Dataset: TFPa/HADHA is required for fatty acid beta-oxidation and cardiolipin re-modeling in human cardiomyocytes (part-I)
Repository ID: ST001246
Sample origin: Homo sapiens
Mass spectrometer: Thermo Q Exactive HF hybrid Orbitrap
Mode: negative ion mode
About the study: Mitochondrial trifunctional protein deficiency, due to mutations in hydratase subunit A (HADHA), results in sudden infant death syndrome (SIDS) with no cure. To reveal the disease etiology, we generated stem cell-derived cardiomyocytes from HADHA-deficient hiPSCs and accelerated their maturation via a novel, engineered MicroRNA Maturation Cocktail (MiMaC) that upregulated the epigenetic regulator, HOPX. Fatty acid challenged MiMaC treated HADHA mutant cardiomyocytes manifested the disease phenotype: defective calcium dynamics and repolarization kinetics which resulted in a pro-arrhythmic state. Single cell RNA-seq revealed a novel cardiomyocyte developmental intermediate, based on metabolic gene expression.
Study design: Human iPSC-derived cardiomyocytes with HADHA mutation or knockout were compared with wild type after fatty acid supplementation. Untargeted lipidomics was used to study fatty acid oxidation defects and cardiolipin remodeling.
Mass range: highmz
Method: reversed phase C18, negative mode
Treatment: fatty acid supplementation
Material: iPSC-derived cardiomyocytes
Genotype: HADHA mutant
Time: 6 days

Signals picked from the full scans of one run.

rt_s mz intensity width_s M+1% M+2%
289 1737.1139 3.5e4 2 96 61
289 1454.0499 1.4e5 3 67 -
289 1751.1291 1.4e5 2 114 61
289 1695.1426 1.3e5 3 93 53
289 1655.1309 6.5e4 7 - -
289 1640.1086 6.4e4 5 - -
289 1592.1562 6.1e4 1 92 -
289 1442.0005 5.2e4 3 97 -
289 1444.0295 3.3e4 4 - -
289 1584.0321 3.1e4 4 - -
289 1549.0841 5.2e4 2 63 42
289 1495.1442 3.4e4 4 93 50
289 1254.7663 3.1e4 2 83 42
289 1425.0814 2.7e4 2 90 34
289 1394.9833 2.3e4 3 99 -
289 1228.7523 1.8e4 2 78 55
290 1456.0475 5.7e4 5 52 19
290 1531.1465 3.1e4 2 147 69
290 1633.1618 1.9e4 3 - -
290 1628.1367 2.3e4 3 39 -
290 1545.1661 1.4e5 3 94 47
290 1705.1426 1.3e5 4 61 -
290 1691.1283 1.1e5 4 - -
290 1622.8865 2.1e4 2 - -
291 1969.3891 6.4e4 2 - -
291 1477.0254 1.9e4 3 - -
291 1943.3957 1.7e4 2 240 -
291 1591.6224 2.6e4 2 65 -
291 1981.8976 7.3e4 2 205 -
291 1468.0170 4.0e4 4 78 -
291 1621.8836 2.6e4 3 - -
291 1704.1388 1.4e5 4 - -
291 1970.3962 1.2e5 2 81 -
291 1969.8943 1.0e5 2 102 -
291 1956.8890 8.7e4 3 174 -
291 1642.1069 8.0e4 5 - -
291 1612.1394 6.9e4 4 - -
291 1577.1219 3.8e4 4 - -
291 1919.3864 2.8e4 3 97 -
291 1968.8898 2.7e4 3 - -
291 1543.1515 2.6e4 4 - -
291 1632.1592 2.3e4 3 - -
291 1622.3884 2.2e4 3 91 -
291 1579.9774 1.9e4 12 - -
291 1479.9766 1.8e4 12 - -
291 1918.8879 2.4e4 3 125 -
291 1994.9019 2.0e4 2 225 -
292 1536.0374 1.8e4 2 143 90
292 1637.1481 4.9e4 3 - -
292 1731.1578 3.3e4 3 - -
292 1540.1448 2.9e4 3 88 30
292 1907.8789 1.9e4 3 - -
293 1629.1002 1.7e4 2 - -
293 1636.1461 1.3e5 3 - -
293 1545.0842 9.8e4 3 - -
293 1494.0306 7.8e4 3 91 -
293 1703.1286 3.4e4 4 - -
293 1593.0900 3.3e4 5 - -
293 1716.1392 3.2e4 3 84 48
293 1588.0933 2.5e4 4 45 77
293 1420.9900 2.1e4 4 92 -
293 1446.0743 1.0e5 4 89 45
293 1666.1238 4.0e4 3 108 100
293 1470.0538 2.6e4 2 - -
293 1729.1374 2.4e4 3 160 -
293 1732.1484 2.0e4 5 - -
293 1511.1109 1.9e4 2 49 -
293 1680.1363 6.0e4 3 82 -
293 1652.1541 4.7e4 4 - -
293 1653.1107 4.0e4 3 - -
293 1753.1422 2.0e4 2 - -
294 1997.4181 2.2e4 4 - -
294 1678.1515 3.6e4 2 - -
294 1682.1449 2.7e4 4 71 -
294 1742.1548 2.6e4 2 94 57
294 1754.1494 1.8e4 2 62 -
294 1551.1227 1.5e5 4 - -
294 1971.9074 6.0e4 2 63 -
294 1603.1065 4.2e4 5 - -
294 1617.0987 3.5e4 6 152 -
294 1679.1235 3.2e4 4 - -
294 1756.1649 3.0e4 3 100 53
294 1997.9198 1.7e4 2 - -
294 1692.1407 6.1e4 2 99 50
294 1972.4091 4.9e4 4 - -
294 1631.1326 4.0e4 3 73 33
294 1432.0453 2.8e4 5 - -
294 1606.1327 2.5e4 4 - -
294 1707.1593 7.0e4 2 61 34
294 1552.1067 5.9e4 4 58 -
294 1908.3876 2.8e4 2 - -
295 1946.3984 6.6e4 3 148 -
295 1984.9157 5.5e4 2 59 19
295 1985.4166 4.8e4 2 29 -
295 1583.1756 2.2e4 2 - -
295 1959.4068 1.4e5 2 125 -
295 1656.1412 1.1e5 3 90 57
295 1643.1265 7.3e4 4 - -
295 1920.8913 4.8e4 3 224 -
295 1431.0432 4.1e4 4 - -
295 1895.8800 2.9e4 2 209 -
295 1700.1861 2.3e4 3 102 66
295 1973.4128 2.2e4 4 - -
295 1433.0504 1.8e4 2 21 -
296 1520.0827 1.5e5 3 89 -
296 1933.8970 1.3e5 2 231 -
296 1533.1637 9.2e4 2 - -
296 1947.4025 7.5e4 3 56 18
296 1519.1493 2.9e4 4 - -
296 1574.3796 1.9e4 3 - -
296 1908.8890 1.2e5 3 254 -
296 1947.9046 6.0e4 3 46 -
296 1638.1566 1.9e4 2 - -
296 1555.6194 1.8e4 2 74 -
296 1557.1090 1.4e5 4 - -
296 1780.2248 4.2e4 3 - -
296 1889.4032 3.5e4 3 56 -
296 1888.9019 3.2e4 2 79 -
296 1778.7188 1.9e4 2 - -
296 1530.6100 1.7e4 2 58 -
297 1779.7188 4.7e4 2 58 -
297 1287.0359 4.0e4 3 14 -
297 1628.1029 6.9e4 1 94 -
297 1506.1219 5.6e4 2 - -
297 1399.9388 5.4e4 3 177 -
297 1779.2181 5.3e4 2 - -
297 1467.1263 3.3e4 2 102 -
297 1546.3398 2.1e4 2 - -
298 1285.0302 1.2e5 3 102 -
298 1500.2999 1.0e5 2 79 -
298 1478.0252 9.4e4 3 81 41
298 1499.8483 9.2e4 2 85 -
298 1450.0269 6.9e4 3 94 39
298 1474.0349 6.6e4 3 105 67
298 1923.3973 4.6e4 4 46 -
298 1363.9337 3.6e4 4 75 -
298 1396.0722 3.3e4 2 91 -
298 1501.3683 3.3e4 2 - -
298 1397.9997 3.0e4 3 77 -
298 1923.9014 3.0e4 4 - -
298 1614.1148 2.7e4 2 - -
298 1679.1252 2.7e4 4 - -
298 1645.0875 2.6e4 1 - -
298 1639.1150 2.2e4 2 - -
298 1321.8890 2.0e4 2 - -
298 1299.7760 5.9e4 4 66 18
298 1792.2300 2.2e4 1 - -
298 1498.9657 2.0e4 2 - -
298 1412.9447 2.0e4 2 257 -
299 1562.0569 9.1e4 2 108 -
299 1603.1498 8.4e4 3 - -
299 1640.1243 5.6e4 3 96 -
299 1501.2586 5.0e4 2 - -
299 1362.9380 4.2e4 3 - -
299 1247.7989 3.9e4 3 - -
299 1668.1373 2.6e4 3 126 -
299 1470.0606 2.5e4 3 114 -
299 1221.7822 1.8e4 3 47 -
299 1616.1168 8.0e4 2 78 -
299 1481.0813 7.8e4 2 70 38
299 1948.9108 6.3e4 2 - -
299 1949.4146 4.8e4 2 51 -
299 1682.1531 4.0e4 3 79 54
299 1466.0417 3.5e4 6 - -
299 1673.1614 3.1e4 4 - -
299 1677.2008 3.0e4 3 - -
299 1653.1731 2.7e4 2 - -
299 1477.0323 1.9e4 3 - -
299 1459.0638 1.8e4 4 - -
299 1273.8757 1.8e4 3 - -
300 1694.1591 4.1e4 3 98 57
300 1708.1751 3.9e4 3 - -
300 1960.9218 3.4e4 3 133 -
300 1670.0871 1.7e4 2 126 -
300 1559.1218 9.8e4 4 - -
300 1616.0932 5.7e4 4 - -
300 1709.1766 4.3e4 3 67 27
301 1563.1430 3.2e4 2 - -
301 1630.1005 1.4e5 4 114 60
301 1253.8130 7.2e4 3 - -
301 1486.0789 3.2e4 3 44 -
301 1638.1640 2.5e4 2 38 -
301 1298.0433 2.3e4 3 - -
302 1297.0409 2.7e4 3 - -
302 1484.0709 7.7e4 3 96 -
302 1439.0117 5.6e4 4 83 43
302 1655.1155 4.9e4 4 - -
302 1592.1071 4.8e4 3 98 -
302 1254.8173 4.8e4 3 49 23
302 1454.0225 3.5e4 4 108 -
302 1479.0536 2.0e4 4 - -
302 1300.0383 1.7e4 3 - -
303 1602.0728 5.5e4 2 111 -
303 1629.1018 2.6e4 2 - -
303 1535.0220 6.0e4 2 - -
303 1607.1093 5.0e4 3 - -
303 1502.0163 4.7e4 2 91 -
303 1255.0092 3.2e4 3 88 42
303 1654.1046 3.1e4 3 - -
303 1299.0403 2.1e4 3 - -
